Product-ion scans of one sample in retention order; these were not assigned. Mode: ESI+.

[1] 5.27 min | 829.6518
m/z	Height
357.2807	999
383.3318	620
401.3441	237
215.1772	218
358.2820	205
149.1330	190
384.3337	186
608.4270	155
375.2897	102
402.3530	102

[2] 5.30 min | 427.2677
m/z	Height
285.2424	999
408.2558	148
286.2476	134
254.2551	133
427.2655	110
365.2066	63
287.2520	58
364.7964	55
296.2430	53
109.1025	50

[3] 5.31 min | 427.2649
m/z	Height
285.2445	999
286.2499	158
408.2484	158
427.2690	76
155.0106	53
365.2073	49
146.0324	47
254.2521	43
280.1688	42
255.2510	40

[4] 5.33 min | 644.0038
m/z	Height
550.6429	999
286.1442	851
493.2770	684
289.1515	666
624.1472	629
522.7253	610
640.2795	610
339.0499	592
319.1859	573
308.1642	555

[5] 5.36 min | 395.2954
m/z	Height
395.2944	999
393.2565	195
121.0991	117
352.9859	115
355.2028	108
364.9914	106
337.0992	102
390.7776	95
366.9276	86
339.9968	84

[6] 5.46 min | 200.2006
m/z	Height
200.1985	999
176.9736	175
156.9810	115
103.0865	111
178.0959	99
97.1015	89
150.0200	89
83.0860	80
194.9907	76
154.1213	73

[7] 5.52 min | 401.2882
m/z	Height
401.2856	999
376.2551	135
399.3170	135
245.9012	102
109.1043	90
136.9292	87
286.3049	87
288.9272	85
163.1472	82
188.9902	79

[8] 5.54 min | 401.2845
m/z	Height
382.0136	999
368.9843	808
383.3340	808
99.0784	787
242.2377	787
346.9906	744
384.3425	638
117.9566	574
365.3158	574
111.0384	553

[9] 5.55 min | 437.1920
m/z	Height
299.2580	999
422.2670	174
437.1916	111
268.2649	62
423.2724	62
243.2331	55
198.9549	44
300.2594	43
215.0054	42
240.0537	42

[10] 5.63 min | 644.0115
m/z	Height
644.0118	999
557.2744	504
540.2750	337
598.3069	288
213.9663	278
539.2655	220
575.2980	179
616.3208	145
89.0646	130
448.0218	121

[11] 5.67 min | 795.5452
m/z	Height
795.5452	999
134.0938	30
180.0996	27
301.1588	27
195.0704	26
729.9337	26
793.5136	26
745.8298	25
422.3223	24
196.0882	22

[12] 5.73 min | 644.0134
m/z	Height
644.0103	999
539.2747	629
557.2814	579
598.3099	299
190.9541	249
172.9415	225
213.9677	138
136.9225	128
541.2758	126
195.9596	123

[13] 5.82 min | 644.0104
m/z	Height
644.0092	999
539.2687	819
557.2948	364
540.2707	324
558.2842	299
598.3099	276
213.9699	187
154.9317	177
190.9543	167
339.2999	157

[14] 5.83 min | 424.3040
m/z	Height
252.2710	999
270.2814	432
406.2757	343
155.0118	185
271.2818	158
333.0511	138
152.0460	125
179.1235	125
351.0677	119
253.2588	105

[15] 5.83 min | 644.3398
m/z	Height
539.2656	999
557.2785	857
172.9386	393
540.2635	305
598.3130	274
616.3201	234
642.3517	230
190.9529	227
593.3053	203
558.2816	190

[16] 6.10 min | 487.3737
m/z	Height
487.3762	999
140.0687	99
126.0834	70
485.3568	67
155.0088	62
369.0490	62
148.8947	54
246.1532	53
414.4415	51
212.1458	49

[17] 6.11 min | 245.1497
m/z	Height
245.1508	999
243.2839	144
221.2057	46
160.0846	43
108.0717	38
228.9794	38
83.0898	36
228.0602	31
231.2014	31
189.0685	29

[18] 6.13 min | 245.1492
m/z	Height
245.1474	999
243.2911	238
85.0088	68
143.1113	63
105.0017	61
202.1958	61
160.1128	59
96.0900	55
116.0687	55
204.1873	55

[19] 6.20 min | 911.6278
m/z	Height
911.6288	999
619.6365	94
476.2769	73
140.0727	63
496.3536	50
850.6804	50
573.7013	49
744.6294	47
878.4730	47
86.0979	45

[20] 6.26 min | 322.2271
m/z	Height
217.1281	999
322.2271	907
112.0290	368
223.0503	338
303.1842	262
121.0334	167
285.1747	102
149.0146	76
285.2393	66
211.2047	64

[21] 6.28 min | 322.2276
m/z	Height
322.2274	999
217.1271	457
303.1800	290
223.0497	209
112.0298	153
131.0009	84
121.0323	83
211.1998	69
85.1028	66
149.0101	66

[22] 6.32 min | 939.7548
m/z	Height
639.4880	999
357.2319	489
339.2209	437
640.4907	392
375.2423	231
345.2385	214
358.2354	103
641.4943	96
321.2108	95
340.2250	76

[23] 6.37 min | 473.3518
m/z	Height
322.2274	999
322.7295	286
473.3461	217
303.1864	168
217.1294	120
323.2321	107
285.1728	59
331.2323	57
359.2167	51
321.2359	46

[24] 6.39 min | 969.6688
m/z	Height
969.6710	999
518.1859	73
491.2728	61
453.1844	57
965.7080	57
285.2489	55
646.2321	55
652.3491	54
184.0704	52
785.7711	52

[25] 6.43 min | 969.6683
m/z	Height
969.6746	999
965.7153	77
166.0766	52
923.3149	51
184.9995	49
702.1615	49
86.0984	45
174.1290	43
362.0921	43
562.2716	43

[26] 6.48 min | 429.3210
m/z	Height
429.3180	999
406.1846	126
391.0715	98
156.0685	90
341.8754	90
165.0890	87
337.1997	85
355.2597	85
95.0098	76
355.2126	76

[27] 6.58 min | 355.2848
m/z	Height
355.2807	999
125.0927	97
231.0430	97
107.0863	94
144.9569	92
92.0610	82
339.2462	77
336.2427	72
352.9318	72
182.9367	64

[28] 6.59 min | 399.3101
m/z	Height
399.3079	999
317.2029	206
85.0286	138
184.0733	92
185.1361	60
209.1951	48
281.1847	47
397.3467	47
135.9687	45
289.1877	45

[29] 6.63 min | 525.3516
m/z	Height
525.3500	999
341.3042	184
106.0503	96
421.2740	87
522.3557	86
522.8478	71
166.0912	57
339.2803	57
173.0303	55
510.4146	55

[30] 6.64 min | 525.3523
m/z	Height
525.3472	999
341.3020	235
260.0518	104
106.0480	95
342.3080	91
508.3360	90
522.3562	81
354.2992	78
446.2112	71
319.1960	69

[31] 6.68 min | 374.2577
m/z	Height
337.2076	999
374.2554	659
338.2118	542
109.1030	478
155.0115	436
326.3379	393
331.2416	383
97.0711	372
163.1472	372
263.2326	340

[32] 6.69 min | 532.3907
m/z	Height
532.3871	999
471.4893	145
361.2589	109
450.2792	99
337.2079	85
400.7701	74
171.0126	71
224.9465	71
273.1392	71
339.2975	71

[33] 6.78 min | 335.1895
m/z	Height
333.1525	999
335.1878	999
206.1289	724
221.0141	516
130.9982	450
296.1073	373
109.0975	362
217.0005	296
241.2637	296
275.0741	285

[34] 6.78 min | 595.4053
m/z	Height
335.1907	999
317.1778	576
336.1975	217
318.1832	77
337.1960	72
592.5233	58
574.5076	55
301.2045	49
436.6736	48
177.1220	43

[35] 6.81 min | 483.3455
m/z	Height
483.3441	999
193.1217	884
465.3395	548
366.2870	405
466.3357	332
341.3088	233
365.2810	207
367.2902	149
396.3016	137
339.2904	126

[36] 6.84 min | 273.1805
m/z	Height
273.1789	999
230.2274	113
117.0918	60
87.0790	52
270.3200	48
90.9770	47
159.0957	45
169.0289	42
231.2137	40
246.9857	38

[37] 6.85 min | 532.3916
m/z	Height
117.0908	999
175.1330	466
233.1773	245
303.1834	167
530.3215	167
425.2461	135
532.3958	124
449.3934	109
401.2184	104
500.8394	95

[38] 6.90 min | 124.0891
m/z	Height
124.0861	999
105.9911	37
83.0615	36
84.0636	30
122.0191	28
85.0393	20

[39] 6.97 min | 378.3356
m/z	Height
378.3391	999
311.1904	433
329.1993	257
264.2625	130
213.7495	92
312.1880	77
108.0886	67
133.0282	67
143.1055	65
125.0822	62

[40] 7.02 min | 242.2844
m/z	Height
242.2869	999
85.1040	94
210.1186	75
171.9822	65
99.1178	44

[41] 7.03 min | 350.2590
m/z	Height
350.2600	999
331.2174	220
313.2694	171
314.2782	94
112.0283	93
149.0133	90
239.2391	88
231.1492	86
313.2030	79
223.0481	56

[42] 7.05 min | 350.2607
m/z	Height
350.2600	999
313.2714	216
239.2340	189
331.2169	178
313.2067	130
314.2785	104
240.2382	78
231.1434	75
223.0505	72
331.2808	72

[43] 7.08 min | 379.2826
m/z	Height
379.2812	999
377.2643	121
125.0344	23
214.0855	22
377.2147	20
123.1247	19
358.2346	18
321.2158	16
377.1921	16
377.3479	16

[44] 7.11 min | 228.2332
m/z	Height
228.2347	999
90.9774	108
97.1008	70
204.9705	62
83.0855	58
165.1261	55
171.0266	53
166.9806	46
180.9787	46
107.0487	41

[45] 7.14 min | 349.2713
m/z	Height
349.2708	999
211.1121	51
347.3630	45
89.0600	44
243.0177	44
235.9630	40
321.2357	39
329.8670	39
165.1311	37
219.0492	34

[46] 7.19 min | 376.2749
m/z	Height
376.2791	999
265.2513	819
121.0685	621
335.1714	320
339.2820	288
207.1340	199
244.1361	199
161.0977	192
151.0863	186
195.1238	186

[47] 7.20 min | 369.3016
m/z	Height
369.2965	999
367.1572	88
171.1179	83
300.7457	80
325.2281	80
327.3307	75
341.1892	68
367.2135	65
93.0721	63
101.0712	63

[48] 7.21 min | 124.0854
m/z	Height
124.0873	999
83.0566	46
104.9912	41
116.9721	34

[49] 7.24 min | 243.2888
m/z	Height
119.0900	999
139.1496	827
186.1004	792
175.9375	758
153.1048	689
85.0981	620
161.1334	620
175.0518	620
163.0988	551

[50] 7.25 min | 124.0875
m/z	Height
124.0868	999
83.0573	20

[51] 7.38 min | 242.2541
m/z	Height
242.2509	999
95.9599	152
114.9829	120
83.0886	112
174.0985	112
82.9442	100
192.9945	72

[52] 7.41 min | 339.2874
m/z	Height
339.2860	999
337.1038	682
337.2682	118
321.3106	48
303.3105	36
203.0643	35
297.2224	34
195.1748	31
97.1035	29
155.1785	29

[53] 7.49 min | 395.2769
m/z	Height
395.2786	999
393.2982	137
377.3392	110
331.1741	108
367.1989	99
349.1902	81
368.2026	79
176.9866	68
131.0825	66
393.3546	64

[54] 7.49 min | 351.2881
m/z	Height
351.2909	999
94.0426	91
184.0766	89
177.0040	84
291.2011	81
251.1184	79
318.3862	74
151.0929	71
349.2303	66
335.1447	64

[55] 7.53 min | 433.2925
m/z	Height
433.2968	999
166.0838	163
396.2392	122
431.3401	113
197.0141	91
400.1669	91
365.2993	88
161.0978	85
226.9432	79
403.1001	79

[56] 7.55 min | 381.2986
m/z	Height
381.2977	999
189.0056	125
339.1810	94
357.1963	76
340.1897	53
358.1925	51
379.2957	50
185.0127	48
217.0342	45
157.0209	44

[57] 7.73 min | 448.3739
m/z	Height
448.3726	999
183.0255	110
264.9675	98
242.9266	92
121.1033	75
127.0189	69
370.2393	64
428.3136	64
446.2565	55

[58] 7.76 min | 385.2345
m/z	Height
385.2361	999
383.2759	160
119.0739	109
293.2895	109
123.1167	102
338.3454	102
163.8119	86
184.0808	77
339.1397	70
162.9121	67

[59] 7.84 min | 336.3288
m/z	Height
317.2917	999
320.1388	474
231.0942	457
191.1459	440
86.0959	423
123.1190	423
268.9517	406
83.0486	389
315.2168	339
231.1374	322

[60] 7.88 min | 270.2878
m/z	Height
165.0729	999
233.1209	908
172.0815	817
228.1752	666
255.2467	666
198.8618	515
215.0798	515
253.1495	515

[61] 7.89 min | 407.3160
m/z	Height
407.3130	999
184.0758	145
195.9748	55
81.0703	52
265.2755	47
268.0549	45
349.2777	45
239.0314	44
93.0691	39
124.0742	38

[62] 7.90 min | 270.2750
m/z	Height
230.1431	999
261.1340	608
98.1042	587
241.1296	587
223.2109	543
128.9782	413
231.1159	391
236.2143	391

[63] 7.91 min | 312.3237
m/z	Height
88.0763	999
270.2795	525
213.1030	425
195.1021	312
298.8222	300
209.9097	275
271.1649	237
138.0636	225
242.8441	225
189.1669	212

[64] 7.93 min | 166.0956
m/z	Height
124.0880	999
166.0970	903
143.9993	80
109.0633	61
115.9647	61

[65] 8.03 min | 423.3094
m/z	Height
423.3083	999
395.2299	179
359.2084	98
217.0421	84
377.2165	81
191.0061	70
142.1224	66
361.2102	55
169.0272	52
235.1378	52

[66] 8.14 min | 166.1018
m/z	Height
124.0870	999
166.0979	826
125.0842	118
148.0870	85
163.0908	72
126.0860	68
151.0138	68
120.0865	55
135.9445	46
142.9605	46

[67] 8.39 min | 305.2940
m/z	Height
305.2962	999
80.9496	86
264.1585	83
125.0231	75
124.0785	69
171.0187	69
212.2343	69
303.2108	67
123.0914	58
136.0996	58

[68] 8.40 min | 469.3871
m/z	Height
469.3879	999
467.7774	754
91.0415	225
264.2654	134
302.8275	111
232.0446	109
467.3448	109
127.0410	106
222.0149	103
236.9890	97

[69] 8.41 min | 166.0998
m/z	Height
166.0974	999
124.0875	281
83.0617	95
150.0576	72
107.0878	61
125.0707	54
123.0864	50

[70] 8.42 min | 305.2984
m/z	Height
305.2971	999
123.0959	176
181.1824	138
262.8345	111
297.7364	104
85.1042	97
80.9437	83
200.0951	80
86.1031	66
170.0279	66

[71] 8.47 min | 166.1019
m/z	Height
124.0864	999
126.0668	164
125.0795	154
147.1009	96
109.0777	70
149.0699	68

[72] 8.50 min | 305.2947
m/z	Height
305.2961	999
123.0916	501
222.9812	129
210.8661	100
281.8459	97
135.0873	88
107.0465	82
250.2315	73
150.1245	70
180.9208	67

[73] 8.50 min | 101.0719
m/z	Height
101.0700	999
98.0083	104

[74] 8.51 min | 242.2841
m/z	Height
242.2879	999
85.1017	103
200.1123	92
196.1002	89
99.0452	51
233.9031	49
236.8761	49

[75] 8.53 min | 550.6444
m/z	Height
298.3425	999
385.1779	970
175.1374	940
381.1801	573
342.7603	529
493.9169	514
548.5010	485
190.0217	470
154.0558	441
309.0854	441

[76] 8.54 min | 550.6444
m/z	Height
298.3457	999
299.3473	316
338.2131	197
302.2085	170
371.2552	165
283.2896	160
548.3632	151
403.7569	147
505.2535	147
268.1241	137

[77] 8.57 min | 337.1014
m/z	Height
337.1047	999
214.2036	42
83.0844	39
111.9892	39
321.3186	33
116.0246	31
184.8872	31
280.1183	31
335.3032	31
256.0247	26

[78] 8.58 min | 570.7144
m/z	Height
570.7167	999
568.5602	350
300.2860	139
273.1825	117
186.1247	97
228.8165	88
301.2824	81
215.1414	76
262.1316	76
344.7724	76

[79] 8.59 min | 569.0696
m/z	Height
311.3173	999
310.3166	982
144.0796	637
283.2966	620
300.2921	620
84.0880	586
529.8982	551
566.5564	551
282.2856	534
404.8683	534

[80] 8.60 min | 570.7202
m/z	Height
570.7200	999
568.5651	101
267.1785	90
552.3423	84
175.1346	72
525.8251	72
273.1848	69
179.1158	60
329.1537	60
568.5149	58

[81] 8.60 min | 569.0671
m/z	Height
282.2766	999
215.1546	552
300.2846	468
545.9348	458
280.2352	406
284.2957	406
352.8021	406
310.3073	385
186.1243	375
334.2016	375

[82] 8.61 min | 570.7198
m/z	Height
570.7195	999
300.2889	90
568.5636	88
117.0900	86
186.1250	62
226.9509	58
81.0303	54
233.1779	49
567.4056	49
509.0938	46

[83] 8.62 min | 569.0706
m/z	Height
184.8853	999
282.2832	999
561.3991	898
302.8264	728
117.0943	711
215.1471	694
388.8663	694
533.9785	694
496.3250	677
265.2572	559

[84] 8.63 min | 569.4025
m/z	Height
282.2834	999
247.8287	954
186.1251	818
117.0891	772
352.8038	772
566.5818	726
283.2768	636
215.1410	620
81.0308	605
524.3600	530

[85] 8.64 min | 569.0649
m/z	Height
81.0356	999
133.0888	774
117.0929	731
310.3087	690
282.2859	633
565.5719	633
285.8125	619
313.3283	605
325.2328	577
566.5612	577

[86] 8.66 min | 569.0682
m/z	Height
175.1317	999
283.2790	885
282.2790	842
310.3131	785
565.5695	542
190.9028	514
311.3099	514
312.3597	514
162.9064	485
352.7794	485

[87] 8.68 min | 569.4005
m/z	Height
300.2972	999
389.2540	922
244.1675	865
184.8864	846
177.1345	826
213.1067	788
565.3891	769
566.5662	692
175.1338	673
185.1236	634

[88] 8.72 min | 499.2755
m/z	Height
499.2736	999
454.8913	263
497.3737	253
284.8134	217
226.9492	174
184.8875	171
408.2155	161
229.1757	148
328.2912	148
215.1728	138

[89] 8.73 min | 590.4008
m/z	Height
587.5516	999
588.5457	586
590.3973	485
352.7957	131
583.0591	87
380.7500	84
264.2731	82
101.0992	80
253.0310	80
239.0261	73

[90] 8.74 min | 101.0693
m/z	Height
101.0708	999
98.0086	92

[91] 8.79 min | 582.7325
m/z	Height
117.0903	999
175.1346	821
244.1649	719
80.9485	495
81.0282	486
369.7860	467
282.2460	458
313.0298	448
281.2411	430
200.1183	373

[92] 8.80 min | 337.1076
m/z	Height
337.1033	999
161.0865	57
139.1126	48
195.0266	47
296.1434	47
252.0946	40
318.3019	35
159.0121	31
163.1127	31
266.9135	31

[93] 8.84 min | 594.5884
m/z	Height
576.5718	999
264.2705	943
282.2802	655
236.2370	561
591.0672	490
577.5864	354
558.5607	329
265.2715	251
591.3917	192
264.2247	174

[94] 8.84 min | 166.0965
m/z	Height
166.0991	999
124.0875	862
125.0758	139
151.0133	58
121.0852	54
120.0784	52
83.0583	39

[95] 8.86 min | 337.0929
m/z	Height
222.9028	999
335.1775	772
335.2215	704
227.1346	636
107.9682	613
151.0119	613
109.0993	591
215.0641	568
335.1522	522
296.1468	454

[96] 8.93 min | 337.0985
m/z	Height
313.9514	999
198.1889	805
145.0867	709
169.0334	709
196.0804	709
334.0555	709
172.0887	645
281.1406	515
335.2111	515

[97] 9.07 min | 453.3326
m/z	Height
453.3356	999
187.0357	290
436.4139	135
216.9225	86
284.8198	70
188.0368	65
437.4220	54
79.0560	39
138.1288	38
123.0787	37

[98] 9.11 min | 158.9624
m/z	Height
90.9758	999
135.9675	75
117.9452	69
92.9822	63
158.9661	53
156.0786	50

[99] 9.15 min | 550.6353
m/z	Height
550.6271	999
298.3468	59
299.3453	23
216.9267	18
280.2615	12
400.7308	11
267.0639	10
461.3031	9
99.1165	9
317.8844	9

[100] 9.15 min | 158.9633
m/z	Height
90.9762	999
83.0507	101
114.5022	65

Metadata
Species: Homo sapiens
Acquired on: impact
Run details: material: feces; clinical group: healthy; method: C18 reverse phase, ESI positive, Maxis Impact HD; time: day 18; extract: ethanol-water (9:1)
Study: Malawi Legume Study
